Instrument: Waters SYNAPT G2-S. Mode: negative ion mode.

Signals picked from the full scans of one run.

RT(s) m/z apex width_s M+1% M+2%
799 128.960 4.4e2 6 - -
799 374.905 4.1e2 4 - -
799 474.840 3.6e2 12 - -
799 254.906 3.6e2 15 - -
800 112.986 6.5e3 3 - -
801 192.929 4.4e3 4 - -
802 174.956 4.5e4 5 - -
802 130.966 1.1e4 5 - -
802 324.881 6.1e3 5 - -
802 319.889 4.3e3 4 - -
802 600.771 3.1e3 4 - -
802 337.861 2.1e3 9 - -
802 189.931 1.8e3 4 - -
802 468.813 1.2e3 8 - -
802 339.858 1.1e3 4 - -
802 467.816 1.1e3 4 - -
802 178.949 9.8e2 4 - -
802 145.941 8.6e2 8 - -
802 536.800 7.8e2 5 - -
802 218.982 7.0e2 4 - -
802 176.960 7.0e2 4 - -
802 487.784 5.7e2 5 - -
802 362.873 4.6e2 16 - -
802 465.818 4.2e2 13 - -
803 338.858 2.2e3 11 - -
803 450.841 1.1e3 7 - -
803 294.868 1.0e3 10 - -
803 429.030 3.6e2 9 - -
804 320.885 6.3e3 15 - -
804 276.896 1.4e3 14 - -
804 534.801 6.8e2 9 - -
804 294.885 5.2e2 16 - -
804 460.782 3.4e2 9 - -
805 164.927 8.3e2 19 - -
805 388.870 4.7e2 13 - -
805 474.752 4.4e2 8 - -
806 310.857 2.0e3 9 - -
806 466.814 1.6e3 11 - -
806 116.929 1.3e3 26 - -
806 456.785 1.2e3 5 - -
806 294.828 6.5e2 10 - -
806 246.887 5.3e2 9 - -
806 612.744 5.2e2 9 - -
806 488.765 5.1e2 9 - -
806 494.786 4.4e2 11 - -
806 388.873 4.1e2 20 - -
806 481.789 3.9e2 6 - -
806 144.923 3.8e2 9 - -
806 144.959 3.1e2 8 - -
806 441.759 3.1e2 6 - -
806 332.804 3.0e2 8 - -
807 190.928 1.1e4 9 9 -
807 336.857 7.0e3 8 - -
807 146.939 5.5e3 12 7 -
807 340.835 2.8e3 11 - -
807 482.786 1.3e3 6 25 68
807 335.861 1.2e3 10 - -
807 182.896 1.1e3 7 - -
807 476.775 9.8e2 5 - -
807 312.855 9.0e2 11 - -
807 184.876 8.5e2 11 - -
807 134.865 8.2e2 15 - -
807 188.933 7.4e2 11 - -
807 421.794 7.3e2 7 - -
807 324.861 6.8e2 24 - -
807 172.867 6.1e2 10 - -
807 556.717 5.2e2 5 - -
807 138.907 5.0e2 8 - -
807 284.800 4.6e2 8 - -
807 464.820 3.9e2 9 - -
807 420.786 3.9e2 10 - -
807 457.779 3.8e2 5 - -
808 180.900 2.6e3 9 - -
808 102.949 2.6e3 12 - -
808 194.905 2.4e3 21 - -
808 326.829 1.8e3 7 17 52
808 262.858 1.4e3 8 - -
808 150.916 1.3e3 17 - -
808 136.910 1.1e3 8 - -
808 303.861 1.1e3 9 34 -
808 554.717 9.8e2 5 - -
808 334.862 9.4e2 11 - -
808 166.910 8.6e2 24 - -
808 132.868 8.4e2 18 - -
808 187.942 7.6e2 17 - -
808 292.869 7.5e2 7 - -
808 308.861 7.5e2 11 - -
808 486.766 7.5e2 7 - -
808 128.878 7.3e2 9 - -
808 408.786 6.6e2 8 - -
808 440.759 5.6e2 4 - -
808 458.787 5.2e2 9 - -
808 339.837 4.5e2 11 - -
808 144.943 4.4e2 8 - -
808 316.869 3.9e2 8 - -
808 618.757 3.9e2 8 - -
808 250.841 3.5e2 9 - -
808 470.789 3.3e2 14 - -
808 630.715 3.2e2 8 - -
808 462.800 3.0e2 11 - -
810 162.839 1.8e3 8 - -
810 160.842 1.7e3 7 - -
810 240.910 1.5e3 24 - -
810 170.871 1.1e3 10 - -
810 126.881 8.9e2 11 - -
810 164.836 6.1e2 8 - -
810 231.932 5.2e2 15 - -
810 330.806 5.1e2 8 - -
810 318.797 4.4e2 6 - -
810 186.874 4.2e2 8 - -
810 296.844 4.1e2 10 - -
810 297.826 3.8e2 13 - -
810 508.741 3.8e2 4 - -
810 628.716 3.8e2 9 - -
810 295.830 3.8e2 8 - -
810 218.868 3.7e2 15 - -
810 148.900 3.7e2 16 - -
810 472.757 3.6e2 5 - -
810 230.881 3.4e2 9 - -
811 296.616 8.5e2 10 35 -
811 453.785 7.5e2 11 - -
811 219.845 6.0e2 22 - -
811 408.820 5.5e2 15 - -
811 601.714 3.1e2 6 - -
811 371.847 3.0e2 5 - -
812 476.770 6.7e2 5 - -
812 221.842 4.3e2 20 - -
812 157.931 4.3e2 14 - -
812 472.831 3.7e2 14 - -
813 206.972 7.2e2 32 - -
813 196.921 6.0e2 18 - -
813 326.902 3.3e2 20 - -
814 411.976 6.8e2 21 - -
815 307.855 2.5e3 18 - -
815 521.769 5.8e2 9 - -
815 407.814 4.5e2 16 - -
815 180.924 3.5e2 28 - -
816 305.860 4.3e2 28 - -
817 392.849 4.7e2 23 - -
817 375.842 4.7e2 16 - -
818 217.862 7.1e2 19 - -
818 311.833 4.0e2 13 - -
818 505.799 3.8e2 13 - -
819 437.811 9.1e2 18 - -
819 365.882 8.1e2 29 - -
819 308.857 4.5e2 9 - -
819 102.972 3.2e2 15 - -
819 456.858 3.2e2 9 - -
820 263.865 1.2e3 24 - -
820 309.856 4.2e2 19 - -
820 486.788 4.1e2 3 - -
820 191.936 3.3e2 20 - -
820 261.849 3.1e2 10 - -
822 145.931 7.5e3 39 - -
822 163.941 7.1e2 36 - -
822 211.908 4.5e2 15 - -
822 294.831 3.7e2 16 - -
822 310.930 3.5e2 40 - -
822 408.811 3.3e2 10 - -
822 631.178 3.3e2 13 - -
822 684.090 3.2e2 8 - -
823 482.808 5.7e2 20 - -
823 143.936 5.6e2 20 - -
823 339.827 4.4e2 21 - -
823 350.858 3.8e2 11 - -
823 446.158 3.4e2 28 - -
823 173.871 3.3e2 7 - -
823 379.823 3.3e2 9 - -
823 550.794 3.2e2 10 - -
824 235.926 4.1e3 33 10 -
824 420.839 9.7e2 16 41 -
824 135.902 8.8e2 13 - -
824 161.926 5.8e2 28 - -
824 323.855 5.5e2 40 - -
824 178.978 4.6e2 14 - -
824 340.831 4.1e2 10 - -
824 185.885 3.7e2 25 - -
824 276.895 3.3e2 10 - -
824 369.859 3.1e2 17 - -
825 352.852 2.1e3 27 19 -
825 195.913 1.2e3 17 - -
825 151.923 8.2e2 42 - -
825 229.873 6.0e2 28 - -
825 498.781 4.6e2 21 - -
825 279.857 3.4e2 15 - -
825 137.899 3.2e2 15 - -
825 395.778 3.0e2 6 - -
826 207.931 1.6e3 47 - -
826 125.873 5.1e2 15 - -
826 247.893 4.4e2 18 - -
826 233.932 3.3e2 7 - -
827 215.867 4.5e2 21 - -
827 359.869 3.8e2 24 - -
828 101.941 1.2e3 41 - -
828 117.936 4.4e2 16 - -
828 236.926 3.6e2 9 - -
829 427.856 4.2e2 5 - -
829 127.871 3.7e2 18 - -
829 342.824 3.6e2 14 - -
831 167.918 4.2e2 23 - -
